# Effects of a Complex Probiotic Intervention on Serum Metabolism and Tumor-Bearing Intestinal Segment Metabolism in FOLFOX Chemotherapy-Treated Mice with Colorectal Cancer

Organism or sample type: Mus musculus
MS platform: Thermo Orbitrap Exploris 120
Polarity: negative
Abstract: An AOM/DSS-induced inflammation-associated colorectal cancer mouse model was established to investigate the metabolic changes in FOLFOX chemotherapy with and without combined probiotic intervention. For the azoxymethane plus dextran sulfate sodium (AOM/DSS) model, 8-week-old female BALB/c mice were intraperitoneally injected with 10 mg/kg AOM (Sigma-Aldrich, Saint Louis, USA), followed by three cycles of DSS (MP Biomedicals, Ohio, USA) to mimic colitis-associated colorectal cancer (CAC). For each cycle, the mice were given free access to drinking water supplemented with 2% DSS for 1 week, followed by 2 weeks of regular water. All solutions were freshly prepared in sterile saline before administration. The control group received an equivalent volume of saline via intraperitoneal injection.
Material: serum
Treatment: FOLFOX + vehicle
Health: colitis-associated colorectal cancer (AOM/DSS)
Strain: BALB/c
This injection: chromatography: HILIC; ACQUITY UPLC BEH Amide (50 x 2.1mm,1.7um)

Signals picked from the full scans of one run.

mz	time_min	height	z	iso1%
94.984	0.09	2.9e4	-	-
199.133	0.13	2.3e4	-	-
146.962	0.18	3.1e4	-	-
509.328	0.22	1.8e6	-	-
174.994	0.22	1.7e6	-	-
73.029	0.22	1.1e6	-	-
497.327	0.25	1.4e6	-	-
81.952	0.25	6.5e5	-	-
1009.742	0.26	1.8e6	-	-
224.026	0.26	1.5e6	-	-
233.983	0.26	1.2e6	-	-
309.978	0.26	7.9e5	-	-
339.326	0.31	1.8e6	-	-
363.250	0.35	1.7e6	-	-
1014.802	0.35	1.6e6	-	-
408.200	0.35	1.0e6	-	-
1108.790	0.36	1.3e6	1	95
1136.822	0.36	1.3e6	-	-
1116.849	0.36	1.2e6	-	-
1132.791	0.37	1.6e6	1	98
581.454	0.37	1.6e6	-	-
296.267	0.37	1.2e6	-	-
70.312	0.37	1.1e6	-	-
606.457	0.38	1.4e6	-	-
298.281	0.38	1.3e6	-	-
337.235	0.39	1.9e6	-	-
531.439	0.39	1.1e6	-	-
601.445	0.39	9.2e5	-	-
465.302	0.39	8.4e5	-	-
79.957	0.39	6.6e5	-	-
145.013	0.40	1.9e6	-	-
907.530	0.42	1.8e6	-	-
421.221	0.42	1.7e6	-	-
116.928	0.42	1.6e6	-	-
229.180	0.42	1.3e6	-	-
746.505	0.42	1.2e6	-	-
215.001	0.42	1.2e6	-	-
899.529	0.42	8.0e5	-	-
359.221	0.43	1.4e6	-	-
901.542	0.43	1.2e6	1	49
915.558	0.43	1.0e6	-	-
501.393	0.43	6.4e5	-	-
325.182	0.43	4.2e5	-	-
185.117	0.44	1.9e6	-	-
187.133	0.44	1.9e6	-	-
938.643	0.44	1.8e6	-	-
831.622	0.44	1.6e6	-	-
934.614	0.44	1.5e6	1	46
265.180	0.44	1.2e6	-	-
962.642	0.44	1.1e6	-	-
910.613	0.44	7.7e5	-	-
268.030	0.44	7.5e5	-	-
247.081	0.44	5.3e5	-	-
221.081	0.45	1.4e6	-	-
164.034	0.45	1.0e6	-	-
279.159	0.45	8.6e5	-	-
99.008	0.45	8.5e5	-	-
425.253	0.45	8.3e5	-	-
822.568	0.45	5.7e5	-	-
449.362	0.45	3.0e5	-	-
765.511	0.46	1.4e6	-	-
437.216	0.46	1.2e6	-	-
865.640	0.46	1.2e6	-	-
789.511	0.46	1.0e6	-	-
251.127	0.46	9.8e5	-	-
869.671	0.46	9.1e5	1	55
155.107	0.46	7.1e5	-	-
789.610	0.46	6.9e5	-	-
863.625	0.46	4.6e5	-	-
867.655	0.46	4.5e5	-	-
579.387	0.46	3.6e5	-	-
284.960	0.47	1.6e6	-	-
781.483	0.47	1.6e6	1	40
267.945	0.47	1.6e6	-	-
269.943	0.47	1.5e6	-	-
286.958	0.47	1.4e6	-	-
871.687	0.47	1.3e6	1	60
129.010	0.47	9.9e5	-	-
868.521	0.47	8.6e5	-	-
242.048	0.47	8.2e5	-	-
160.842	0.47	7.6e5	-	-
142.917	0.47	7.4e5	-	-
987.640	0.47	4.4e5	-	-
249.024	0.47	2.1e5	-	-
173.117	0.47	2.1e5	-	-
836.477	0.48	1.8e6	1	48
884.477	0.48	1.4e6	1	43
890.506	0.48	1.4e6	1	58
840.491	0.48	1.3e6	1	33
888.508	0.48	1.2e6	1	54
445.188	0.48	1.2e6	-	-
912.508	0.48	1.1e6	-	-
801.548	0.48	1.1e6	-	-
151.947	0.48	8.6e5	-	-
182.824	0.48	8.5e5	-	-
180.841	0.48	8.0e5	-	-
178.843	0.48	7.2e5	-	-
860.477	0.48	5.8e5	1	50
140.919	0.48	5.5e5	-	-
763.555	0.48	5.3e5	-	-
